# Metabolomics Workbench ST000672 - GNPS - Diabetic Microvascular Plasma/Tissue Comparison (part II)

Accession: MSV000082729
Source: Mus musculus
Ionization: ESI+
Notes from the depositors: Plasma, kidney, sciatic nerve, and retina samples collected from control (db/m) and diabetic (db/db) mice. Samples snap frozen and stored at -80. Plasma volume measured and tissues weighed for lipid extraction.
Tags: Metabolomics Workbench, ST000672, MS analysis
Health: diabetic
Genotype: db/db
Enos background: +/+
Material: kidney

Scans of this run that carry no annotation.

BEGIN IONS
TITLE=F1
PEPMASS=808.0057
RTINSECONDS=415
804.980 30
790.630 117
788.605 452
787.600 999
786.598 647
749.499 54
652.529 61
651.536 96
628.584 199
625.527 23
625.504 43
610.569 52
185.077 111
184.073 995
125.001 39
END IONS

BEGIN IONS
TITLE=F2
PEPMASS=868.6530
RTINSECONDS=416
868.651 262
810.598 999
808.505 33
769.555 82
628.536 81
627.531 29
184.074 116
END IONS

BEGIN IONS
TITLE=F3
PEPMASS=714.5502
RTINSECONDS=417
696.534 104
599.506 28
573.529 323
555.495 20
551.505 65
551.488 38
460.281 92
452.307 38
441.318 32
434.302 25
390.277 91
378.277 486
339.288 70
337.347 24
337.274 999
325.276 81
293.287 36
280.299 37
END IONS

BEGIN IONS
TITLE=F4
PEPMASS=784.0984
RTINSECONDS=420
766.616 46
629.542 119
628.545 68
628.518 32
185.078 66
184.074 999
END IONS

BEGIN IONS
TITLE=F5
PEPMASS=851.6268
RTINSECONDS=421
851.625 300
750.540 104
627.532 999
341.303 60
225.099 23
END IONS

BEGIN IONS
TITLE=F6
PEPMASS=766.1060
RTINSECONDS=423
746.562 74
745.547 71
723.488 97
629.527 72
628.537 58
627.538 80
625.518 999
624.545 47
624.496 47
605.534 73
604.531 99
603.526 129
389.293 44
388.294 151
387.286 81
379.277 59
339.285 48
184.073 465
END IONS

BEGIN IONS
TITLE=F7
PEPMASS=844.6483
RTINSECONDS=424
844.643 297
786.597 999
703.563 30
659.594 32
184.072 118
END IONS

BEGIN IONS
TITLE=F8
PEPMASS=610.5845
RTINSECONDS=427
610.585 999
593.530 31
593.502 105
592.565 247
575.493 424
574.555 82
562.569 48
339.283 61
338.275 92
337.275 77
314.276 33
313.263 78
312.259 67
311.260 42
283.258 29
264.270 127
252.269 32
59.063 145
END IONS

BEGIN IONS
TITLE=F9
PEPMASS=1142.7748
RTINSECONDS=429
1142.774 999
1124.788 33
980.710 167
818.686 48
776.568 83
752.536 78
656.612 574
638.633 17
638.611 142
550.820 16
534.506 15
361.276 19
282.280 22
END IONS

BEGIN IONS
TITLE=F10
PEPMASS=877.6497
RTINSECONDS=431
819.610 243
817.518 51
794.588 42
778.564 88
778.538 23
776.562 999
762.584 22
746.602 274
653.524 41
635.555 48
392.289 148
385.272 192
184.072 92
102.126 26
END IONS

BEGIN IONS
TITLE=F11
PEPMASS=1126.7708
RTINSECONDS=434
1126.776 999
1109.790 39
1108.817 16
1108.760 180
1091.767 37
964.733 57
964.710 30
946.728 32
802.677 39
784.648 15
640.622 736
622.607 201
621.604 88
620.598 59
605.596 21
604.602 45
282.281 23
264.272 21
END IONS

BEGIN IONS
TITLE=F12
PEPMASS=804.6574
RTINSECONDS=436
746.601 999
663.563 94
642.600 314
624.590 150
580.537 47
415.319 44
390.276 20
185.077 26
184.073 272
END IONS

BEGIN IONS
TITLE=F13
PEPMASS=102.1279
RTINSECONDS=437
102.129 999
74.097 20
60.084 329
60.048 777
58.068 30
END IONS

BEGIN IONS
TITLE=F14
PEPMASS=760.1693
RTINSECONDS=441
185.076 58
184.074 999
125.000 22
END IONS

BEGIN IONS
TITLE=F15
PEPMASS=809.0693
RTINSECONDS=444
791.651 107
790.653 284
789.620 154
788.610 277
750.571 43
749.560 201
748.565 49
668.564 56
667.563 89
655.565 51
628.600 133
625.569 140
624.567 51
262.256 65
198.089 75
186.077 49
185.076 176
184.073 999
END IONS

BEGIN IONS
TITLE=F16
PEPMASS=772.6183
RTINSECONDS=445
772.613 999
770.152 9
631.564 375
184.073 210
END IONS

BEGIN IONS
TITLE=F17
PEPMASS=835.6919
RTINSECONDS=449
818.667 603
776.575 23
656.617 999
638.606 422
620.594 54
282.279 35
184.073 125
END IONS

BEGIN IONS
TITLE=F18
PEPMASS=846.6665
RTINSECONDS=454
846.664 233
788.613 999
184.073 123
END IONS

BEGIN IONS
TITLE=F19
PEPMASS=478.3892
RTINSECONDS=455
478.384 445
88.114 999
END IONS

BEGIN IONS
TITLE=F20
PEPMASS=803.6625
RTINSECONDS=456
803.660 999
801.095 14
785.652 35
641.625 395
640.621 71
623.614 179
622.611 34
605.604 24
300.289 9
282.278 11
184.073 270
124.999 9
END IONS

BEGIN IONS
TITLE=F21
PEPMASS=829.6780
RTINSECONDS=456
829.678 999
827.037 9
811.672 18
770.595 12
770.478 10
667.640 255
666.638 40
649.630 124
648.630 17
646.488 8
631.617 14
300.289 5
282.280 7
184.073 176
END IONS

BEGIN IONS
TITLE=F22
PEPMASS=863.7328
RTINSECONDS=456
860.886 45
805.675 999
805.582 35
804.552 80
776.604 98
776.543 33
762.596 260
680.555 54
185.076 105
184.073 806
END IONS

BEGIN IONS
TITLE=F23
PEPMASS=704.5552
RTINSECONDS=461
704.565 999
702.329 7
686.557 9
686.517 9
563.541 95
464.321 6
436.277 24
393.231 6
392.292 152
364.262 24
341.305 58
313.275 274
307.302 13
294.328 6
294.310 14
239.240 6
185.077 22
184.074 145
END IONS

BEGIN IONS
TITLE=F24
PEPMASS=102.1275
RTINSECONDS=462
102.130 999
74.100 24
60.084 326
60.048 437
58.069 27
END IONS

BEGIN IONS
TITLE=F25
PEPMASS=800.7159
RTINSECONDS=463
798.107 40
782.649 557
620.596 206
604.605 21
602.586 155
590.584 30
264.269 77
198.089 110
185.077 168
184.074 999
125.001 26
END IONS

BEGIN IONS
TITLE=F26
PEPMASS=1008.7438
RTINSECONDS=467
1008.756 659
846.693 161
684.647 999
666.638 268
666.616 109
282.274 30
END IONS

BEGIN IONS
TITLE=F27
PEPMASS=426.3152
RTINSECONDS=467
426.318 999
417.342 9
417.310 127
409.414 14
404.334 23
288.931 11
285.686 19
264.275 173
262.257 25
222.025 49
184.072 35
180.954 12
166.064 12
162.947 233
136.938 13
136.931 8
118.922 28
101.063 9
END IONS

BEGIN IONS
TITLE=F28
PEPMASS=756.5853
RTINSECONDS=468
756.580 999
754.173 10
738.582 7
697.476 17
615.568 116
573.477 7
490.322 12
488.316 8
420.324 30
393.337 19
392.292 48
390.276 100
367.319 190
365.305 97
364.260 11
339.290 20
337.274 34
184.074 23
END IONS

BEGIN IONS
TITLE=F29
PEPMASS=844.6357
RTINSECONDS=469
844.640 999
827.640 38
809.668 24
809.608 86
793.612 83
791.599 21
786.597 362
785.547 13
750.574 25
682.633 16
659.604 28
659.584 18
626.593 15
219.101 15
197.080 161
187.149 19
184.072 87
163.148 13
END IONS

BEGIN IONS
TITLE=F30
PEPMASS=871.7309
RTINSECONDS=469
871.730 167
813.679 999
184.073 180
END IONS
